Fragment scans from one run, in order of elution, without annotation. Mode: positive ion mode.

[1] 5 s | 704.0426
  "602.014","11"
  "643.575","4"
  "644.010","100"
  "645.010","16"

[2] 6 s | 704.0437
  "602.021","5"
  "644.009","100"
  "645.013","18"

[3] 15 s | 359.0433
  "132.003","24"
  "146.019","12"
  "189.060","7"
  "199.991","38"
  "204.024","26"
  "226.007","7"
  "243.032","9"
  "255.033","24"
  "257.049","17"
  "269.048","100"
  "270.051","9"
  "301.038","43"
  "315.054","9"
  "359.043","64"

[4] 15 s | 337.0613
  "132.003","47"
  "138.052","12"
  "146.019","35"
  "175.044","20"
  "178.008","23"
  "203.076","33"
  "204.024","69"
  "217.056","9"
  "221.050","9"
  "233.051","20"
  "235.067","9"
  "261.046","12"
  "279.056","66"
  "337.062","100"

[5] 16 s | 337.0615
  "132.003","55"
  "138.052","12"
  "146.018","37"
  "160.034","8"
  "175.044","23"
  "178.008","26"
  "203.076","28"
  "204.024","72"
  "217.055","11"
  "221.050","11"
  "233.050","23"
  "261.046","18"
  "279.056","69"
  "337.061","100"

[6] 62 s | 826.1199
  "188.071","32"
  "189.075","6"
  "205.096","16"
  "622.030","100"
  "623.034","18"

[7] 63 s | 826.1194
  "188.070","35"
  "205.097","18"
  "622.029","100"
  "623.035","15"

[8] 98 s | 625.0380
  "477.989","5"
  "540.006","12"
  "622.029","100"
  "623.032","18"

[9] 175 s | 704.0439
  "643.952","5"
  "644.011","100"
  "645.015","18"

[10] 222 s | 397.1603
  "129.105","1"
  "185.078","1"
  "278.093","1"
  "291.110","1"
  "331.212","1"
  "361.185","6"
  "362.187","1"
  "397.159","100"

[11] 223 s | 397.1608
  "361.171","3"
  "395.216","2"
  "397.160","100"

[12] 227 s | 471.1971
  "127.037","1"
  "156.075","4"
  "218.021","1"
  "259.119","1"
  "311.084","1"
  "354.092","1"
  "435.223","8"
  "436.223","2"
  "471.197","100"

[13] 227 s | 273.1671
  "84.960","5"
  "128.985","3"
  "226.964","3"
  "271.155","13"
  "273.167","100"

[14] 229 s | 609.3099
  "385.095","4"
  "403.110","7"
  "609.307","100"

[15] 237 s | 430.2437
  "115.039","16"
  "123.116","16"
  "159.066","30"
  "216.122","100"
  "217.127","14"
  "242.138","10"
  "430.248","7"

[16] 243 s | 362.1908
  "90.980","20"
  "133.087","17"
  "233.071","18"
  "237.068","18"
  "245.069","20"
  "362.190","100"

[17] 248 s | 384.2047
  "164.917","14"
  "384.204","100"

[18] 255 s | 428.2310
  "133.086","4"
  "177.111","3"
  "233.076","5"
  "425.219","9"
  "425.723","6"
  "428.230","100"

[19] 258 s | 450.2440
  "89.060","2"
  "133.085","3"
  "447.238","5"
  "447.735","5"
  "448.240","2"
  "450.242","100"

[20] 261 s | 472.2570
  "133.085","4"
  "142.937","4"
  "144.077","3"
  "451.174","3"
  "469.248","8"
  "469.751","3"
  "472.256","100"

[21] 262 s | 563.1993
  "345.189","3"
  "389.232","5"
  "491.249","6"
  "527.222","9"
  "528.237","4"
  "529.237","5"
  "563.199","100"

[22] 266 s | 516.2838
  "161.064","2"
  "343.105","2"
  "513.279","2"
  "513.782","2"
  "516.282","100"

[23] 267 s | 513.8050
  "89.059","96"
  "140.067","80"
  "510.300","78"
  "511.307","100"

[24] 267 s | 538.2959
  "89.060","1"
  "90.976","1"
  "144.078","1"
  "166.087","1"
  "177.031","1"
  "177.111","3"
  "285.134","1"
  "535.289","2"
  "535.793","1"
  "536.283","2"
  "538.296","100"

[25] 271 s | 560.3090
  "89.060","3"
  "177.095","2"
  "177.112","2"
  "337.118","2"
  "387.214","6"
  "405.225","2"
  "557.796","2"
  "560.309","100"

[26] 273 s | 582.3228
  "89.059","1"
  "133.086","1"
  "166.091","1"
  "177.117","1"
  "579.307","2"
  "582.323","100"

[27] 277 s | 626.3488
  "478.989","5"
  "541.008","10"
  "622.033","5"
  "623.031","100"
  "624.034","30"
  "626.352","14"

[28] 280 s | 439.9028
  "274.216","100"
  "275.220","23"
  "292.230","8"
  "420.273","5"
  "438.287","86"

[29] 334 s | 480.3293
  "288.272","6"
  "316.264","50"
  "317.265","9"
  "334.276","15"
  "478.241","8"
  "480.331","100"

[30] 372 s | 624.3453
  "255.211","11"
  "477.989","5"
  "540.006","12"
  "622.029","100"

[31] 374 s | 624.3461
  "255.211","6"
  "477.989","4"
  "540.006","12"
  "558.018","4"
  "622.029","100"

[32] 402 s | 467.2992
  "97.064","5"
  "465.284","19"
  "467.296","100"

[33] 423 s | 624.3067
  "477.989","5"
  "540.006","12"
  "622.029","100"

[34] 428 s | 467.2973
  "465.239","4"
  "465.283","8"
  "467.299","100"

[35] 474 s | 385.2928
  "297.278","10"
  "324.335","7"
  "325.333","4"
  "355.210","4"
  "385.292","100"

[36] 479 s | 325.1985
  "186.223","100"
  "187.228","39"

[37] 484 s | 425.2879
  "81.072","4"
  "281.135","5"
  "311.297","10"
  "321.211","5"
  "331.216","4"
  "339.219","5"
  "357.240","4"
  "365.193","12"
  "366.199","4"
  "367.195","4"
  "425.288","100"

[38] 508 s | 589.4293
  "393.213","2"
  "519.261","5"
  "558.032","2"
  "587.551","33"
  "589.429","100"

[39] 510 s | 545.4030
  "545.403","100"
  "545.520","4"

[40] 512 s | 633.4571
  "343.224","14"
  "345.233","7"
  "519.263","3"
  "633.455","100"

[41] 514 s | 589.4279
  "343.220","5"
  "345.239","9"
  "587.547","55"
  "589.429","100"

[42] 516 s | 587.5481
  "80.948","6"
  "325.214","5"
  "558.018","5"
  "587.548","100"

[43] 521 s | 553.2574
  "550.630","94"
  "551.631","52"
  "553.256","100"

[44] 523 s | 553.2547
  "298.351","4"
  "550.629","100"
  "551.633","45"
  "553.256","63"

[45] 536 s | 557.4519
  "97.102","7"
  "123.041","16"
  "140.068","7"
  "165.046","10"
  "177.091","8"
  "223.092","7"
  "249.146","7"
  "301.212","100"
  "302.214","19"
  "311.294","15"
  "555.301","7"

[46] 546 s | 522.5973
  "522.597","100"

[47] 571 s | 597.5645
  "117.035","5"
  "123.041","5"
  "137.056","8"
  "181.082","7"
  "184.889","6"
  "209.073","7"
  "251.091","5"
  "315.189","6"
  "345.282","9"
  "346.291","6"
  "579.552","10"
  "595.305","5"
  "595.345","8"
  "597.564","100"

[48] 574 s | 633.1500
  "223.063","3"
  "225.057","2"
  "285.009","3"
  "286.014","1"
  "287.013","1"
  "299.062","2"
  "300.065","1"
  "301.063","2"
  "355.067","4"
  "356.071","4"
  "357.071","7"
  "358.069","2"
  "373.099","1"
  "633.149","100"

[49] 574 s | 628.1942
  "73.047","13"
  "223.064","68"
  "225.044","28"
  "266.997","19"
  "281.049","24"
  "285.010","48"
  "299.062","31"
  "300.059","13"
  "342.020","13"
  "355.069","100"
  "356.070","31"
  "359.028","25"
  "371.103","27"
  "625.040","14"

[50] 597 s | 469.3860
  "107.088","5"
  "137.055","4"
  "162.910","5"
  "184.887","11"
  "466.537","7"
  "469.386","100"

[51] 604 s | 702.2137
  "223.064","45"
  "224.065","17"
  "225.046","22"
  "281.050","27"
  "285.009","30"
  "297.082","15"
  "299.062","50"
  "341.017","19"
  "355.071","100"
  "356.070","34"
  "357.067","27"
  "359.029","51"
  "371.101","41"
  "429.090","33"

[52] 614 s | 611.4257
  "190.906","6"
  "197.077","7"
  "235.129","8"
  "283.266","14"
  "284.813","5"
  "311.292","5"
  "355.067","6"
  "609.391","6"
  "611.424","100"

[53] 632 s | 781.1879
  "223.065","4"
  "285.012","2"
  "299.063","4"
  "301.060","2"
  "355.069","8"
  "356.072","7"
  "357.067","7"
  "358.069","3"
  "359.028","3"
  "360.028","3"
  "371.103","2"
  "373.098","2"
  "431.089","4"
  "781.189","100"

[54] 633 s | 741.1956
  "147.067","21"
  "149.045","39"
  "167.055","27"
  "221.084","15"
  "225.043","20"
  "239.094","21"
  "281.052","43"
  "299.061","100"
  "300.062","23"
  "341.017","31"
  "344.976","23"
  "355.068","23"
  "359.027","47"
  "415.038","34"

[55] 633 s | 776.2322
  "223.063","26"
  "281.053","14"
  "285.011","24"
  "299.061","33"
  "300.064","11"
  "341.019","19"
  "342.018","12"
  "355.071","100"
  "356.071","30"
  "357.070","26"
  "359.026","30"
  "360.029","11"
  "371.100","23"
  "429.087","20"

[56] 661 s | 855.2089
  "223.064","9"
  "285.007","7"
  "299.062","12"
  "355.067","31"
  "356.072","24"
  "357.068","23"
  "358.069","8"
  "359.029","11"
  "360.033","8"
  "371.099","10"
  "372.105","8"
  "373.103","8"
  "429.088","7"
  "855.207","100"

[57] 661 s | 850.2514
  "223.064","24"
  "281.051","16"
  "285.013","13"
  "299.062","30"
  "341.018","12"
  "355.070","100"
  "356.071","34"
  "357.069","21"
  "359.030","31"
  "371.100","44"
  "373.096","10"
  "429.089","26"
  "430.087","10"
  "445.121","12"

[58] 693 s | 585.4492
  "123.040","6"
  "137.056","5"
  "158.963","5"
  "162.998","4"
  "181.081","7"
  "190.903","4"
  "193.080","5"
  "209.078","7"
  "267.120","5"
  "415.197","4"
  "459.221","4"
  "529.387","7"
  "558.028","4"
  "585.448","100"

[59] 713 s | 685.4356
  "685.436","100"

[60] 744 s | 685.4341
  "123.040","7"
  "158.966","4"
  "165.052","4"
  "181.082","5"
  "184.886","4"
  "209.073","4"
  "216.921","6"
  "281.135","4"
  "295.158","5"
  "683.454","9"
  "685.435","100"

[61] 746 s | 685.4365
  "175.035","5"
  "184.890","5"
  "189.053","4"
  "195.097","4"
  "209.078","6"
  "237.107","5"
  "243.950","4"
  "251.127","4"
  "261.107","3"
  "269.137","4"
  "309.130","4"
  "385.183","4"
  "683.440","8"
  "685.435","100"

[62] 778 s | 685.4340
  "90.979","7"
  "123.041","9"
  "158.963","11"
  "205.087","6"
  "226.948","13"
  "237.115","10"
  "243.940","6"
  "251.127","7"
  "255.121","6"
  "267.120","6"
  "309.163","7"
  "381.189","7"
  "683.424","9"
  "685.434","100"

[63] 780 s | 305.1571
  "91.052","3"
  "249.115","4"
  "303.144","13"
  "305.157","100"

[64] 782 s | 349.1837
  "80.949","4"
  "147.002","4"
  "275.123","3"
  "293.136","4"
  "347.167","17"
  "347.243","3"
  "349.183","100"

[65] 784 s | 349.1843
  "291.154","5"
  "293.128","5"
  "347.168","11"
  "349.183","100"

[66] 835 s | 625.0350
  "477.990","4"
  "540.006","12"
  "622.028","100"
  "623.032","18"

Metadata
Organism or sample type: Homo sapiens
Mass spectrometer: maXis
Preparation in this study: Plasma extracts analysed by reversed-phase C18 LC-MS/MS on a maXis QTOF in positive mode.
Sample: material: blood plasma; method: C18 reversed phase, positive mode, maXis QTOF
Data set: ONR - Human-Plasma - QTOF
MassIVE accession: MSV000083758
